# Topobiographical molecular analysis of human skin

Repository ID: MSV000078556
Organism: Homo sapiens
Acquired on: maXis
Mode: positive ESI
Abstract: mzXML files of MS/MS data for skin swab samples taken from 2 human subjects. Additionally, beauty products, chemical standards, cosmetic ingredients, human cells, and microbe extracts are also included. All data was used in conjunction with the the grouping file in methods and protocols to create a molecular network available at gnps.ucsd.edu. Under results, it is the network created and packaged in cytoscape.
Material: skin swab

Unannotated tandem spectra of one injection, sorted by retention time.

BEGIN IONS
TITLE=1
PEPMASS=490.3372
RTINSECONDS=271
147.0474 47
148.0508 11
189.0907 11
207.0948 12
227.1271 41
235.0931 13
245.1406 22
249.1128 11
261.1058 15
299.1455 18
300.1560 13
317.1572 10
365.1965 100
366.2057 14
453.2670 10
469.2437 28
471.2486 13
473.2553 10
END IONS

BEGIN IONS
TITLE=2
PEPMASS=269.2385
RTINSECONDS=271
99.0819 10
110.0694 9
125.0958 10
135.0814 8
139.0784 11
149.1318 9
179.0703 9
187.0843 19
209.1888 9
228.0947 10
229.2072 10
233.1928 14
240.2313 12
241.1252 10
251.1977 38
252.2057 13
253.1301 9
267.1544 100
END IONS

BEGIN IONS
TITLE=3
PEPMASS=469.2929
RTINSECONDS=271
167.1056 39
221.1516 36
228.1428 30
261.1122 55
262.1160 31
267.1484 39
283.1585 33
306.6824 31
309.1526 33
311.1836 43
311.2257 35
321.1355 33
351.2151 48
439.3257 34
451.2281 48
453.2514 48
466.2419 30
467.2604 100
END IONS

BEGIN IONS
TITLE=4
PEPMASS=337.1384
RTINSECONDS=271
93.0715 65
105.0718 76
109.0995 71
121.0592 65
147.1217 74
215.0907 76
217.0460 71
247.0709 68
263.0575 85
300.1023 76
301.2251 100
307.2328 68
314.6833 79
317.1678 94
321.1426 68
321.1711 100
335.1849 100
335.2247 88
END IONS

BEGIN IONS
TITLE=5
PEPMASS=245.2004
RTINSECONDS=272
95.0878 10
107.0854 12
111.0792 29
115.0785 10
123.1156 11
125.0948 24
135.1183 14
139.1110 21
163.1487 100
164.1514 12
173.1322 47
174.1368 15
181.1583 93
182.1624 18
191.1428 14
199.1689 9
209.1535 21
227.1633 66
END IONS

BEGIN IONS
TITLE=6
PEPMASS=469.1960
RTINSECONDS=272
109.0698 43
111.0481 38
165.0852 40
189.1213 43
211.1315 62
253.1680 45
263.1123 46
289.1316 42
295.1566 65
359.0423 42
435.2754 49
436.2595 58
449.3046 55
450.2491 58
453.2757 66
466.2459 58
467.2271 100
467.2715 78
END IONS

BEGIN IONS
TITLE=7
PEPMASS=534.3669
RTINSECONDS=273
101.0083 16
103.0214 11
147.0457 37
191.0710 53
235.0984 16
235.1299 11
261.1138 18
279.1224 28
289.1372 13
355.1785 11
367.1813 26
409.2248 100
410.2318 28
411.2233 16
513.3071 10
515.2808 11
531.2474 13
532.2781 11
END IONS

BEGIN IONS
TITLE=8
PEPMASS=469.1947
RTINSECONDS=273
127.1120 49
133.1000 49
135.0768 65
167.0993 49
171.0965 61
173.0971 49
228.1323 51
237.1097 51
261.1096 88
267.1538 78
275.1974 73
304.1597 53
330.1990 53
366.6817 55
432.2901 53
435.2792 55
458.2372 51
467.2571 100
END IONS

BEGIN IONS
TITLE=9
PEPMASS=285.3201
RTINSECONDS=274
109.0993 20
113.0599 31
151.0741 22
165.1256 21
168.0800 24
184.0885 20
193.1981 19
198.0285 20
200.1297 25
209.1342 19
210.1677 19
211.1489 25
224.1629 21
240.2311 100
241.2378 21
250.1935 20
268.1449 23
274.1725 24
END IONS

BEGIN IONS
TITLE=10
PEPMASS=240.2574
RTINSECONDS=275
105.0337 55
106.0380 17
120.0572 7
123.0825 7
154.8661 9
155.0716 7
163.0751 100
164.0784 26
165.1644 6
167.1122 8
181.0902 6
182.8040 9
183.1428 7
183.1697 11
187.0870 7
199.1195 8
223.9011 8
225.1166 8
END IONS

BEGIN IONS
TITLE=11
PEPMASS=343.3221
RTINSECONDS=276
105.0330 9
163.0754 19
164.0767 2
240.2323 100
241.2352 20
END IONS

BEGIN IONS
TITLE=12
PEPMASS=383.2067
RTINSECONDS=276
141.0881 36
175.1094 39
189.1378 36
209.1141 35
224.1035 35
243.0277 35
264.9701 38
283.2074 36
291.1898 35
319.2285 35
323.1466 100
332.2291 35
341.1786 39
351.2151 36
366.2250 36
367.2150 38
381.1902 53
381.2666 42
END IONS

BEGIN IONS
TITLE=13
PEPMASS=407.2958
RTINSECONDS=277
121.0412 71
123.0820 25
131.0789 26
139.0502 80
195.1013 23
211.0968 23
224.1241 28
230.0959 25
245.0714 23
246.1434 23
253.1394 24
271.1649 23
291.1658 28
308.1813 24
339.2200 23
341.1820 23
370.2348 24
405.2559 100
END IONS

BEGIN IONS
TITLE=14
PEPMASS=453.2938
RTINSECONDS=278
123.0450 42
125.0958 36
133.1036 39
136.0792 39
137.0970 58
227.1318 40
233.0813 67
259.1507 37
267.1544 48
278.2502 37
279.1531 45
290.1558 39
305.1974 39
348.1031 39
365.1732 43
433.2532 39
451.2363 49
451.2730 100
END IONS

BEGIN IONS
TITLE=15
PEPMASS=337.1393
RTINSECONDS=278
105.0720 9
146.1778 10
171.1355 13
205.0739 11
211.0918 22
218.1106 10
223.1133 9
227.1258 11
230.1020 12
262.2132 10
276.2274 10
293.1677 15
294.0467 9
301.1364 10
304.0903 9
321.1996 10
335.1824 47
335.2205 100
END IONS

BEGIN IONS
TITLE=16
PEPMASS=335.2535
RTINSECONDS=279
84.8868 21
138.1233 23
149.0610 44
150.0628 100
153.0405 22
167.0658 23
193.0848 37
199.9722 24
211.0899 21
233.2191 26
242.1203 22
247.1239 22
279.2336 35
303.1513 24
317.2082 27
319.1926 23
333.1606 29
333.2081 43
END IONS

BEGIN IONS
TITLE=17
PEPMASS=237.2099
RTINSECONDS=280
97.9681 7
105.0342 38
113.0578 7
115.0538 8
125.0958 8
139.0760 8
141.0904 8
163.0741 100
164.0843 9
169.0635 7
209.1226 8
216.0920 7
218.1164 10
221.0717 8
221.1484 9
228.0616 9
228.1277 7
235.1363 7
END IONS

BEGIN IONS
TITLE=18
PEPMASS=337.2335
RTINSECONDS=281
95.0867 15
117.0630 15
123.0118 15
146.0600 18
151.0423 17
195.0403 17
197.0252 15
199.1463 16
223.0911 15
237.9769 15
250.1116 16
296.0240 17
303.1063 16
310.1566 17
314.0592 16
328.1786 16
335.1381 23
335.2195 100
END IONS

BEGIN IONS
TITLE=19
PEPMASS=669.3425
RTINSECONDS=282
128.0634 36
129.0722 58
141.0691 100
154.0789 43
157.0971 46
166.0932 42
186.1010 50
227.1437 53
269.1746 41
298.1935 39
346.1692 36
351.1814 54
353.1915 61
369.1693 55
529.3023 41
532.2432 36
609.2526 53
667.3085 38
END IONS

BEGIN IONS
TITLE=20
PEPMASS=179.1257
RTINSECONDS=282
91.0568 17
104.9975 17
105.0337 18
105.0692 20
113.9602 32
117.0721 32
123.0424 79
135.1163 19
147.0380 18
153.1290 18
157.0337 23
160.8337 18
161.0950 100
163.0832 17
165.0544 17
166.0778 21
173.0421 18
177.1834 21
END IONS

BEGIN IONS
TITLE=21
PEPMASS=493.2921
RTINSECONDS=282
207.1032 55
252.0429 45
261.1116 64
273.1561 44
287.1221 44
289.1134 44
309.1734 45
319.0933 47
332.1201 45
337.1942 47
358.0670 44
368.2289 44
383.1855 51
413.2358 45
455.2563 100
457.3903 47
459.3058 53
491.2621 75
END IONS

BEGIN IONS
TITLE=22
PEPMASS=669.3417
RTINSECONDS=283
142.0840 40
149.0864 45
239.1408 39
261.0456 45
280.2631 51
287.8402 42
295.0293 42
316.2870 100
317.2833 43
319.1679 40
477.7859 40
492.2556 46
527.2548 40
534.1760 43
602.3903 40
609.2498 57
637.3512 42
667.3530 48
END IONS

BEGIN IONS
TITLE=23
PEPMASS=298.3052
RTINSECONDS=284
97.0629 16
121.1007 12
129.0380 13
139.1089 10
163.0738 14
165.0956 10
178.1587 10
193.0515 11
210.0609 12
250.2507 13
255.0981 11
257.2463 15
258.2473 14
265.1794 18
267.1168 10
278.0643 10
280.2629 100
281.2648 33
END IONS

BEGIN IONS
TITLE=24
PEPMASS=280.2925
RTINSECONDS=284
106.0658 22
108.0820 27
109.0267 22
109.0949 22
153.0723 22
163.0834 27
167.0683 28
183.1023 23
186.2366 23
193.0764 22
195.0596 26
238.1516 27
248.2424 27
249.2444 26
250.2489 100
261.1034 24
265.1387 34
278.2488 84
END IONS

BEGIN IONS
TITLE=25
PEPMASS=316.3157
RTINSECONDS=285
93.0695 6
95.0838 6
105.0333 28
105.0709 6
107.0880 7
110.1027 6
125.0934 7
128.0619 6
149.0596 100
150.0648 9
158.0544 6
161.1313 7
183.0977 8
185.1149 7
231.0560 6
279.0964 7
280.2624 58
281.2671 12
END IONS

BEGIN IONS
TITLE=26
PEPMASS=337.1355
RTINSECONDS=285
95.0828 23
105.0342 26
127.0133 25
127.1142 25
141.0148 24
167.1017 24
195.0791 25
207.1347 26
212.0048 25
223.0271 24
239.1315 25
269.1452 25
275.2038 24
285.1192 27
303.1915 25
335.1417 29
335.1823 100
335.2176 51
END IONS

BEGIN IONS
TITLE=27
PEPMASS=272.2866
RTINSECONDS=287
121.1008 7
124.9579 7
132.0824 7
158.0995 6
162.0667 7
163.0833 8
184.0912 9
199.0538 7
201.1595 7
209.1514 7
214.1033 8
224.2384 20
225.2407 9
230.1382 7
236.2342 9
254.2476 100
255.2514 15
259.0898 8
END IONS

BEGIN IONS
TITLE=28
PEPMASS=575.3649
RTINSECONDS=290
213.1131 16
227.1262 28
261.1107 56
261.1709 13
335.2144 18
337.1031 100
338.1068 29
365.1338 42
369.1874 21
383.2080 19
387.2014 60
397.2225 17
401.2122 23
521.3338 16
539.2838 31
539.3545 16
557.2924 50
558.2915 16
END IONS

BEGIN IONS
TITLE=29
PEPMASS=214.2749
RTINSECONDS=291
95.0828 22
97.0648 20
100.0732 24
113.0218 24
121.0635 21
149.0985 25
150.1370 20
167.0400 20
167.1223 19
175.0251 22
179.0356 19
179.1112 26
192.0913 21
194.0889 29
194.1222 22
195.0985 21
202.1003 21
212.2026 100
END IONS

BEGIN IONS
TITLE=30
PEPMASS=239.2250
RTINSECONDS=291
95.0868 8
105.0340 31
109.1024 12
111.0793 7
117.0695 10
121.1010 15
125.1381 7
133.0985 13
163.0746 100
164.0776 13
165.1338 7
193.1927 10
195.0972 9
195.1459 7
195.1682 7
211.2056 49
212.2141 8
237.1465 11
END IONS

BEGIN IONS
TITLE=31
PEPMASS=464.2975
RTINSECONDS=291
91.0550 16
117.0717 17
119.0857 15
143.0861 13
147.1164 100
148.1188 19
202.8562 10
207.1367 19
227.1253 13
245.1383 17
318.1637 10
327.1713 17
328.1573 10
387.2009 78
388.2033 32
427.2860 11
461.2247 11
461.2369 12
END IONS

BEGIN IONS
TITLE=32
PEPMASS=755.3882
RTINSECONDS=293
95.0926 45
117.0723 80
131.0867 50
167.0845 100
195.1154 83
253.1586 84
265.1384 52
277.1833 45
341.1959 56
455.1990 80
459.1997 47
490.3191 44
515.2174 75
575.2599 44
614.2849 53
638.0748 44
753.2986 56
753.3773 87
END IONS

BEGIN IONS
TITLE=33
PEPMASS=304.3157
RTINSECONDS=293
105.0322 19
119.0853 29
125.0980 17
152.0729 19
155.1021 18
207.1806 17
221.1072 20
227.0629 19
228.1067 19
237.1006 18
244.0641 25
263.1220 18
268.2639 49
269.2469 27
276.1613 19
285.1611 18
286.2729 100
287.2836 34
END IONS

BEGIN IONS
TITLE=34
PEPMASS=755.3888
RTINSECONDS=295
95.0488 60
115.0518 42
117.0695 45
119.0853 59
123.0781 41
125.0625 49
131.0892 47
155.0869 100
169.1035 50
217.1193 45
253.1562 46
330.2943 60
337.2054 46
455.2094 42
697.3143 44
718.4265 47
751.3851 55
753.2950 62
END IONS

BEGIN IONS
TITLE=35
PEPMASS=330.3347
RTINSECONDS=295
98.9843 20
105.0333 10
111.0793 8
128.1183 8
129.0676 7
149.0589 100
150.0629 13
152.0386 7
194.0199 8
262.2455 9
276.2407 8
279.2271 12
292.1903 10
293.2060 9
294.2801 29
295.1901 10
295.2841 14
312.2871 10
END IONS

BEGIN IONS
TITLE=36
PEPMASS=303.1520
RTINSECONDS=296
105.0709 35
111.1128 38
113.0557 49
115.0538 33
121.1030 35
123.0758 32
167.1095 35
184.0777 32
187.1006 33
191.0567 32
231.8728 33
255.1269 40
261.1068 47
267.2002 46
268.1481 40
269.2041 35
286.3008 35
287.2034 100
END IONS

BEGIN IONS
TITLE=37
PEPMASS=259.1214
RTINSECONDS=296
93.0695 30
113.0620 35
117.0910 29
123.0807 64
141.0854 29
157.0911 30
163.0752 33
163.1493 29
164.0774 100
165.0877 36
165.1286 29
169.0971 30
178.1668 29
179.0384 29
193.1926 30
212.2124 32
223.1711 33
233.1341 36
END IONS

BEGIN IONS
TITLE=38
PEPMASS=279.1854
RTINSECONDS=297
93.0369 51
105.0383 53
107.9395 47
123.0811 51
128.1228 49
131.0880 51
139.1135 98
163.1518 61
165.0596 55
171.1043 53
185.1313 63
203.0827 51
235.1707 80
257.0815 51
257.1189 53
257.1412 53
264.9571 55
277.1804 100
END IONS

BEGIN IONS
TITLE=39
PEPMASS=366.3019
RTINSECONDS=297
114.0536 24
153.0257 21
168.1006 19
178.1164 19
193.1235 21
212.1286 49
229.1138 21
231.2193 30
262.1392 21
268.2328 20
276.1018 19
289.0831 20
301.1537 19
335.2402 27
345.2303 19
348.2532 100
349.2005 35
349.2421 23
END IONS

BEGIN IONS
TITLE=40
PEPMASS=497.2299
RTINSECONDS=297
105.0705 16
107.0963 12
121.0636 12
127.1120 10
149.0598 10
163.1050 10
210.1591 10
261.1084 100
307.1840 10
311.1520 11
334.1380 10
337.1542 11
348.1068 10
436.1806 10
459.2993 10
460.3549 10
479.2171 10
495.3058 16
END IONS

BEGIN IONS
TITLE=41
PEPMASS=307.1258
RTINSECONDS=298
100.0871 79
114.0621 64
139.1185 69
153.1265 69
176.0894 72
193.1224 64
194.1249 64
215.0264 69
227.0567 64
229.0986 64
229.1712 67
234.1064 85
259.1665 64
281.2064 69
283.7294 69
289.1829 100
291.1969 97
305.1223 92
END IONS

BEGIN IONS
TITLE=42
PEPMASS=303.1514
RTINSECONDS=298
107.0839 33
115.0559 29
119.0939 34
149.0600 100
159.1035 30
159.8090 32
163.0760 47
189.1212 37
200.0480 41
205.0168 29
216.1825 29
240.1195 33
249.1471 30
274.1690 33
285.2788 36
287.1922 50
288.1236 41
288.2046 34
END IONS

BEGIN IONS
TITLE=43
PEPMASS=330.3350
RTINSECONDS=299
95.0838 8
105.0339 24
121.0898 7
136.0721 7
149.0587 57
211.2063 7
228.2315 10
251.2385 6
262.2565 10
264.2677 16
266.2806 7
277.2224 7
282.2676 7
292.2652 6
294.2788 100
295.2800 25
312.2941 16
313.2908 10
END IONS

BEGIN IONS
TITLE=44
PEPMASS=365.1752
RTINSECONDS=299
91.0530 9
126.0761 12
137.1341 11
147.0589 10
157.0536 9
243.0940 9
248.1657 11
261.0391 9
280.3367 11
291.1928 10
324.1352 10
343.1827 12
348.1362 9
348.2547 100
349.2549 24
350.2599 11
363.1779 15
363.2078 28
END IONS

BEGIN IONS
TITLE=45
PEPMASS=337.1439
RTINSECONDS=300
130.0927 10
135.0766 11
163.0762 21
185.0797 10
209.1110 13
211.0996 11
215.0205 12
227.0537 13
229.1076 14
235.1419 10
245.0620 12
251.0463 11
253.1267 11
257.1442 10
292.6774 11
317.2171 11
335.1865 22
335.2175 100
END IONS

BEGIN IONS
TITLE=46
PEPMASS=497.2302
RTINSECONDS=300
119.0852 23
123.0802 30
227.1287 23
233.0809 23
261.1104 100
265.1771 24
293.2141 33
348.1104 23
396.1809 23
441.2696 31
441.2989 29
453.1140 23
463.2986 27
466.3037 24
477.3123 25
481.3215 30
494.3407 29
495.2868 24
END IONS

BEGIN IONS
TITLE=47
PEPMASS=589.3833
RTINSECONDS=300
107.0871 15
125.0956 35
157.0865 21
213.1119 25
227.1279 47
269.1354 14
383.2045 28
397.2234 21
401.2154 100
403.2208 14
415.2336 43
416.2354 14
536.2919 16
553.3000 82
554.3051 27
571.3079 60
572.3234 27
573.3172 13
END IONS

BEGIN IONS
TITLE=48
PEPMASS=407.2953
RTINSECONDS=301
93.0446 49
121.0393 93
142.9433 26
155.0071 28
157.1184 39
185.0122 29
215.1431 26
223.1340 27
225.1135 26
232.1756 27
251.2039 27
315.1560 34
329.1158 34
337.2051 30
346.1470 26
365.1906 32
389.2400 54
405.2278 100
END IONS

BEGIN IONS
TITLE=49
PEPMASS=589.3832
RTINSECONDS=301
125.0957 28
213.1095 32
227.1277 61
228.1295 19
245.1400 20
275.1509 20
383.2077 87
397.2202 40
398.2230 19
401.2154 100
415.2291 32
416.2368 26
553.3026 34
554.2999 35
571.3162 52
572.3165 55
587.3408 23
589.3760 27
END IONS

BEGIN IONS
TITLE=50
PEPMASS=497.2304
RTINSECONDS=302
111.0457 15
127.1133 13
139.1071 17
197.0084 14
209.1140 15
249.2099 13
259.0961 19
261.1105 100
262.1180 18
279.1238 15
301.1881 13
344.1339 14
364.2603 14
425.2701 15
463.2996 14
464.3222 14
479.2604 14
495.2522 18
END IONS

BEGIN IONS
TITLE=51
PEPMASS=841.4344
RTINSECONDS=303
107.0892 59
149.0929 78
179.0862 59
215.1577 57
231.1205 57
293.1765 61
339.1687 61
351.2112 57
476.6914 61
541.2499 61
542.2279 100
604.8427 72
648.3868 57
674.5991 63
781.3248 59
797.4320 59
839.3502 85
839.4445 61
END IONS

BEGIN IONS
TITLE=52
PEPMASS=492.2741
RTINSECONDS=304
105.0325 16
117.0898 62
118.0928 7
149.0591 100
150.0618 18
193.0477 6
193.0846 60
194.0870 22
195.1208 6
207.0673 6
211.0950 12
265.1078 18
341.1030 59
342.1057 9
400.1389 8
476.3036 6
489.2392 6
490.2856 7
END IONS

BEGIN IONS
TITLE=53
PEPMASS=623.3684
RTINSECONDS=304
179.0702 57
184.0830 59
227.1243 57
263.0928 61
307.1789 73
322.1873 57
337.2357 66
338.1040 73
365.1327 100
366.1395 57
389.2290 57
421.2613 73
463.1063 59
521.3182 59
584.3829 84
606.2274 68
621.3511 89
621.4094 73
END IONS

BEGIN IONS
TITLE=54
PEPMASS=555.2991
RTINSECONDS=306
91.0537 36
95.0847 44
107.0870 33
117.0698 73
119.0838 35
131.0854 63
141.0903 41
143.1054 31
145.1013 85
173.1293 49
227.1289 100
241.1404 33
245.1396 38
293.2100 50
399.2357 41
501.3227 36
521.3237 43
553.3198 41
END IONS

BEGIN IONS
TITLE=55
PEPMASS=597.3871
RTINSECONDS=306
105.0342 11
137.1015 13
171.1405 14
223.1339 11
229.1136 11
269.0897 18
293.2205 12
295.2000 11
301.7955 12
324.2052 11
367.1689 11
369.1851 12
407.2312 11
483.2863 11
541.2994 13
541.3965 13
595.2859 18
595.3403 100
END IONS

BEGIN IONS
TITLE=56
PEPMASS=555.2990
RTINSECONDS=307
131.0856 89
143.1057 58
227.1247 95
227.1673 67
245.1366 70
257.1518 60
293.2095 100
321.1127 67
345.2320 58
400.2357 58
405.2515 68
495.2254 61
503.3504 68
517.3127 58
523.3617 58
535.3233 70
537.3364 82
553.2617 63
END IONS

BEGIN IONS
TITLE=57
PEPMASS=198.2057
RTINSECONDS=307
103.0770 92
106.0380 73
110.9744 85
111.0414 85
111.1147 77
116.9790 100
124.0792 77
129.0561 73
158.9656 77
159.9598 73
165.0672 85
176.0894 85
180.1680 96
END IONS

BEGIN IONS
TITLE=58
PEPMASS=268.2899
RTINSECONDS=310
95.0519 16
113.0557 16
125.0958 53
142.9719 16
151.1132 17
166.0523 20
169.0524 29
173.0998 18
178.0526 32
191.1777 25
205.0683 17
205.1936 16
209.1544 28
212.1006 16
215.0208 18
236.0878 100
254.1086 29
266.1820 17
END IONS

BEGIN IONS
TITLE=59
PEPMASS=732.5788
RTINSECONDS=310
95.0829 3
119.0839 4
147.0831 3
254.2852 3
282.2780 8
283.2828 3
300.2900 5
301.1642 3
316.3222 11
317.3268 5
318.3000 100
319.3011 27
320.3088 3
415.2050 7
437.1938 11
438.1918 3
453.2456 5
584.8401 3
END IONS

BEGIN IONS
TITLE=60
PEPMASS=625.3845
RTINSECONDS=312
117.0695 70
139.1088 65
199.1099 67
211.0939 62
212.0820 92
224.1569 70
227.1256 77
229.0927 92
243.1516 65
266.8765 62
321.1781 70
325.1456 100
397.2198 82
398.2269 73
437.1796 85
587.3316 88
593.4009 75
623.4115 77
END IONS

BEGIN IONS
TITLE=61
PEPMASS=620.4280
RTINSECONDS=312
125.0971 37
145.0988 17
153.0899 20
171.1009 17
187.0978 12
227.1267 42
251.1315 13
319.1562 14
365.1375 12
397.2234 32
415.2327 100
416.2309 18
567.3132 21
568.3242 30
585.3245 46
586.3226 18
617.3585 17
618.3574 25
END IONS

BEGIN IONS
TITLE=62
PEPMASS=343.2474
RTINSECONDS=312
99.0828 8
105.0344 32
105.0715 5
119.0831 4
123.0868 4
137.0988 9
149.0937 4
153.0896 7
155.1062 21
163.0752 100
164.0796 14
171.1013 7
189.1126 7
209.1151 8
305.1881 5
323.2204 6
325.2014 16
326.2099 7
END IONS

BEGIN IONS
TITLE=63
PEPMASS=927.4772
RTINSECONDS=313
179.0782 24
206.1029 28
213.1197 27
249.1520 28
305.1918 42
307.1684 27
365.2138 48
397.1391 23
425.2331 31
447.2159 39
507.2466 29
627.2822 27
687.2939 48
807.3422 27
867.3740 30
923.0114 100
924.0097 34
924.4163 26
END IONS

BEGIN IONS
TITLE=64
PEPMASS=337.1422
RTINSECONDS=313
125.0957 12
133.0416 10
133.0691 10
191.1445 8
206.9945 8
217.1630 9
220.1325 8
227.1286 8
249.0624 8
249.0938 8
284.1884 8
287.1255 9
291.1963 9
292.1403 10
317.1817 12
318.2450 8
323.2231 8
335.2168 100
END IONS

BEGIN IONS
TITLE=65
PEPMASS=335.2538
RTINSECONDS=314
105.0322 36
135.1183 36
141.0856 36
149.0585 100
150.0663 77
151.1083 41
161.0935 36
163.0705 61
195.0996 36
202.1261 39
217.1162 36
233.1392 36
251.0937 36
257.1730 39
267.1494 36
275.1939 38
291.1217 36
333.1983 70
END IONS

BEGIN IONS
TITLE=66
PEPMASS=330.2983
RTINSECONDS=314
105.0329 20
111.0771 12
129.0697 8
132.0938 8
135.1183 12
139.1073 12
149.0597 100
150.0625 12
153.0921 8
173.1168 8
193.1124 8
195.1013 8
273.1034 8
277.2162 13
279.1995 8
279.2314 13
295.2297 14
297.2363 13
END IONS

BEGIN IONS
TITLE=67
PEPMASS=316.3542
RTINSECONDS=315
78.0261 6
105.0333 41
106.0378 13
106.0863 13
137.0946 6
149.0600 100
150.0602 10
163.0755 83
164.0787 16
177.0924 11
263.2003 25
276.1646 7
277.1666 7
279.2286 36
280.2285 8
280.2543 11
281.2104 68
282.2122 33
END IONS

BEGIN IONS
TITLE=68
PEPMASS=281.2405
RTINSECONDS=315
95.0552 20
105.0403 25
109.1025 42
123.1155 37
125.0913 35
137.0988 24
149.0282 21
154.0926 20
161.1365 35
165.0953 20
165.1281 22
174.1109 23
201.1661 24
263.1644 32
263.1993 100
264.1984 24
279.1808 35
279.2377 44
END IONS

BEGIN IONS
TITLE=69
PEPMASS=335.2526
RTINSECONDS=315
92.0537 48
97.0962 46
99.0812 43
105.0331 100
106.0361 46
149.0599 93
150.0600 65
165.0877 46
193.1262 43
197.0726 46
213.0862 57
215.1490 46
239.9656 46
283.8601 48
291.1964 61
317.1535 59
319.2195 46
333.2001 78
END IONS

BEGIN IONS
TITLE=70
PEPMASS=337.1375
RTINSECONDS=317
100.0295 7
105.0343 6
133.1013 6
135.1045 6
151.1136 7
211.0825 7
221.0215 6
224.8959 6
235.1378 7
236.0088 6
252.1093 8
270.0268 6
277.2164 6
281.2499 6
285.1850 8
315.1809 7
328.7013 7
335.2182 100
END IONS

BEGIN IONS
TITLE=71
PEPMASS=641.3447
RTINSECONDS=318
107.0480 44
121.1008 60
129.0722 76
143.0845 56
145.0961 46
157.0953 100
187.1483 43
199.1452 56
205.1205 46
209.1370 44
331.1917 60
337.0995 53
561.2896 47
578.2419 44
638.4047 47
639.2720 76
639.3194 53
641.3503 66
END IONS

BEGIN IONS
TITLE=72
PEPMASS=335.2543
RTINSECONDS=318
105.0301 32
107.0860 39
111.0792 33
128.0620 33
131.1130 39
149.0615 100
150.0637 38
187.1141 33
195.1023 61
242.1234 33
275.1609 42
295.0464 36
308.6667 39
315.1560 39
319.1920 38
325.6944 35
333.2017 62
333.2589 35
END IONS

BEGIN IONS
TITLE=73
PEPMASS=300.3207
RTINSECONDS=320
111.1216 2
113.0958 5
133.1081 2
135.8195 2
208.0371 2
228.0976 2
236.0912 2
240.1535 3
247.1051 2
252.2674 10
253.2779 4
263.2005 2
264.2671 6
265.2516 3
275.1346 2
282.2786 100
283.2821 14
284.2902 3
END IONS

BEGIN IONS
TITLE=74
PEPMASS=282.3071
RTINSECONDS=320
99.0455 34
105.0363 43
106.0781 36
107.0736 31
121.1029 38
135.1137 30
147.1289 30
173.0552 35
190.1316 29
193.1953 30
197.0614 35
223.0984 29
237.2229 29
252.2355 30
252.2675 100
255.1554 35
264.2668 30
280.2303 74
END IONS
